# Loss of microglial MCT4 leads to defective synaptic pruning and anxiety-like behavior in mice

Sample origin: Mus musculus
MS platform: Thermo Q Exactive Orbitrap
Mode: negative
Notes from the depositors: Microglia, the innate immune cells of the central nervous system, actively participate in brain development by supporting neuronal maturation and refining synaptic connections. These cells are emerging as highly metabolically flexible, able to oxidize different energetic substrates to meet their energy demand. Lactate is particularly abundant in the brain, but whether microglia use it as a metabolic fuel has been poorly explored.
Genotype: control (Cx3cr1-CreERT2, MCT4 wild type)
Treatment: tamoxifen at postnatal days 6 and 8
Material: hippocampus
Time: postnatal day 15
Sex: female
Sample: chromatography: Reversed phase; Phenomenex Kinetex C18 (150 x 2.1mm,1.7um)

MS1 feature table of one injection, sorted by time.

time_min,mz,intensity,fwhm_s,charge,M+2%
4.46,272.860,4.5e3,32,-,-
4.46,180.940,3.3e3,7,-,-
4.47,310.902,2.9e3,3,-,-
4.47,146.071,2.7e3,3,-,-
4.47,183.076,2.6e3,4,-,-
4.48,116.923,7.8e3,19,-,-
4.48,129.018,4.0e3,22,-,-
4.48,187.071,3.7e3,26,-,-
4.48,253.866,2.8e3,6,-,-
4.49,99.990,7.1e3,4,-,-
4.49,194.897,4.4e3,3,-,-
4.49,173.056,3.5e3,11,-,-
4.50,80.000,3.6e3,3,-,-
4.50,286.911,2.1e3,6,-,-
4.50,161.889,7.2e3,8,-,-
4.50,318.847,4.0e3,15,-,-
4.50,171.066,3.3e3,11,-,-
4.50,145.061,3.3e3,16,-,-
4.50,156.040,3.2e3,9,-,-
4.50,292.945,3.0e3,14,-,-
4.50,159.938,2.7e3,3,-,-
4.50,213.149,2.6e3,4,-,-
4.50,75.026,2.6e3,3,-,-
4.50,138.997,2.6e3,3,-,-
4.51,254.864,2.9e3,6,-,-
4.51,101.979,2.8e3,7,-,-
4.52,151.061,3.8e3,27,-,-
4.52,136.935,3.2e3,6,-,-
4.52,270.859,3.0e3,3,-,-
4.52,114.055,2.9e3,4,-,-
4.52,313.931,2.6e3,4,-,-
4.53,161.889,4.4e3,6,-,-
4.53,144.110,4.2e3,19,-,-
4.53,96.044,3.6e3,28,-,-
4.53,278.931,2.9e3,7,-,-
4.53,269.861,2.9e3,15,-,-
4.53,150.001,2.5e3,5,-,-
4.53,176.928,2.4e3,5,-,-
4.56,135.030,8.1e3,6,-,-
4.56,76.010,3.2e3,4,-,-
4.56,149.059,3.0e3,8,-,-
4.56,139.013,2.9e3,3,-,-
4.56,170.081,2.7e3,3,-,-
4.56,154.050,2.5e3,11,-,-
4.56,180.077,2.2e3,4,-,-
4.56,100.998,6.0e4,2,-,-
4.56,183.102,3.6e3,4,-,-
4.57,159.066,3.8e3,5,-,-
4.57,192.077,3.8e3,11,-,-
4.57,112.954,3.6e3,16,-,-
4.57,184.072,3.3e3,3,-,-
4.57,276.942,3.1e3,9,-,-
4.57,348.043,2.9e3,7,-,-
4.57,141.021,2.7e3,8,-,-
4.57,244.971,2.5e3,4,-,-
4.57,294.830,2.5e3,3,-,-
4.57,193.910,2.4e3,8,-,-
4.57,299.098,2.0e3,5,-,-
4.58,118.965,2.7e3,7,-,-
4.58,177.986,2.5e3,7,-,-
4.59,153.054,2.8e3,9,-,-
4.60,175.953,3.2e3,4,-,-
4.62,256.957,3.3e3,10,-,-
4.62,130.058,2.4e3,3,-,-
4.63,144.976,3.4e3,3,-,-
4.63,317.922,3.3e3,5,-,-
4.63,95.983,3.2e3,3,-,-
4.63,147.048,2.6e3,4,-,-
4.63,368.870,2.4e3,3,-,-
4.64,91.029,9.5e4,2,-,-
4.64,113.034,6.5e4,30,-,-
4.64,137.023,4.1e3,26,-,-
4.64,313.930,3.8e3,5,-,-
4.64,159.101,3.4e3,14,-,-
4.64,100.990,2.9e3,18,-,-
4.64,235.100,2.8e3,19,-,-
4.64,351.860,2.6e3,6,-,-
4.65,115.002,5.4e3,18,-,-
4.65,149.034,3.0e3,4,-,-
4.65,318.847,2.9e3,9,-,-
4.66,96.959,7.9e4,11,-,-
4.66,173.081,3.5e3,11,-,-
4.66,253.865,3.3e3,5,-,-
4.66,300.912,3.2e3,5,-,-
4.66,246.981,3.1e3,3,-,-
4.66,199.896,2.6e3,8,-,-
4.66,184.072,2.4e3,4,-,-
4.67,116.959,3.6e3,11,-,-
4.67,176.928,3.0e3,6,-,-
4.67,134.023,2.4e3,3,-,-
4.68,252.103,2.4e3,5,-,-
4.69,354.852,3.8e3,17,-,-
4.69,209.003,3.8e3,9,-,-
4.69,75.026,3.1e3,10,-,-
4.70,286.911,4.2e3,10,-,-
4.70,128.070,3.4e3,19,-,-
4.70,182.874,2.6e3,4,-,-
4.70,299.098,2.3e3,4,-,-
4.71,96.959,7.4e4,3,-,-
4.71,150.001,2.5e3,8,-,-
4.72,270.859,3.1e3,6,-,-
4.72,177.902,2.8e3,23,-,-
4.72,323.028,2.5e3,4,-,-
4.72,107.037,2.2e3,7,-,-
4.73,195.938,2.9e3,11,-,-
4.74,169.122,4.1e3,12,-,-
4.74,168.040,3.9e3,5,-,-
4.74,171.066,3.6e3,11,-,-
4.74,170.081,3.5e3,7,-,-
4.74,192.077,3.4e3,12,-,-
4.74,76.010,3.1e3,9,-,-
4.74,175.952,2.9e3,4,-,-
4.74,134.895,2.9e3,8,-,-
4.74,167.045,2.7e3,9,-,-
4.74,277.874,2.6e3,4,-,-
4.74,147.048,2.4e3,6,-,-
4.75,140.070,2.3e3,7,-,-
4.75,91.029,8.4e4,3,-,-
4.75,96.959,7.7e4,10,-,-
4.75,194.897,3.2e3,4,-,-
4.75,130.956,3.2e3,14,-,-
4.75,83.049,3.0e3,12,-,-
4.75,189.077,2.8e3,18,-,-
4.75,256.854,2.6e3,8,-,-
4.75,313.931,2.5e3,9,-,-
4.76,113.034,6.7e4,15,-,-
4.76,115.075,6.3e4,57,-,-
4.76,135.030,1.2e4,11,-,-
4.76,130.013,3.4e3,14,-,-
4.76,123.030,3.4e3,7,-,-
4.76,314.927,3.4e3,13,-,-
4.78,75.018,3.9e3,7,-,-
4.78,118.031,3.0e3,10,-,-
4.78,138.997,2.4e3,10,-,-
4.79,99.924,1.1e4,7,-,-
4.79,223.019,2.7e3,7,-,-
4.79,96.027,2.6e3,10,-,-
4.80,144.976,3.3e3,8,-,-
4.80,146.071,2.7e3,5,-,-
4.80,341.109,2.5e3,4,-,-
4.80,133.990,2.4e3,4,-,-
4.81,91.029,8.3e4,3,-,-
4.81,158.943,2.7e3,12,-,-
4.81,142.978,2.6e3,6,-,-
4.82,98.023,9.4e4,2,-,-
4.82,69.008,3.6e4,43,-,-
4.82,241.870,3.1e3,4,-,-
4.82,288.898,3.1e3,11,-,-
4.82,286.911,2.9e3,7,-,-
4.82,252.969,2.7e3,6,-,-
4.82,100.008,2.3e3,5,-,-
4.84,149.034,3.5e3,8,-,-
4.84,134.071,2.9e3,8,-,-
4.84,92.973,2.7e3,10,-,-
4.84,277.874,2.5e3,8,-,-
4.85,99.924,8.7e3,7,-,-
4.85,116.923,6.4e3,9,-,-
4.85,175.953,2.8e3,5,-,-
4.85,338.795,2.5e3,3,-,-
4.85,137.054,2.4e3,3,-,-
4.86,91.029,7.5e4,3,-,-
4.87,317.922,3.1e3,12,-,-
4.88,233.154,2.4e3,6,-,-
4.88,262.852,2.9e3,4,-,-
4.89,91.029,7.2e4,3,-,-
4.90,123.030,3.1e3,5,-,-
4.91,130.956,3.0e3,10,-,-
4.92,116.923,6.7e3,13,-,-
4.92,144.976,2.7e3,3,-,-
4.92,167.982,2.4e3,8,-,-
4.93,167.070,3.1e3,15,-,-
4.93,76.011,2.7e3,3,-,-
4.93,116.958,2.5e3,5,-,-
4.93,147.048,2.4e3,5,-,-
4.94,147.030,3.0e3,4,-,-
4.94,129.018,2.9e3,7,-,-
4.95,171.066,3.1e3,4,-,-
4.95,176.928,2.9e3,10,-,-
4.96,91.029,7.7e4,4,-,-
4.96,96.959,7.1e4,7,-,-
4.97,93.044,1.8e3,4,-,-
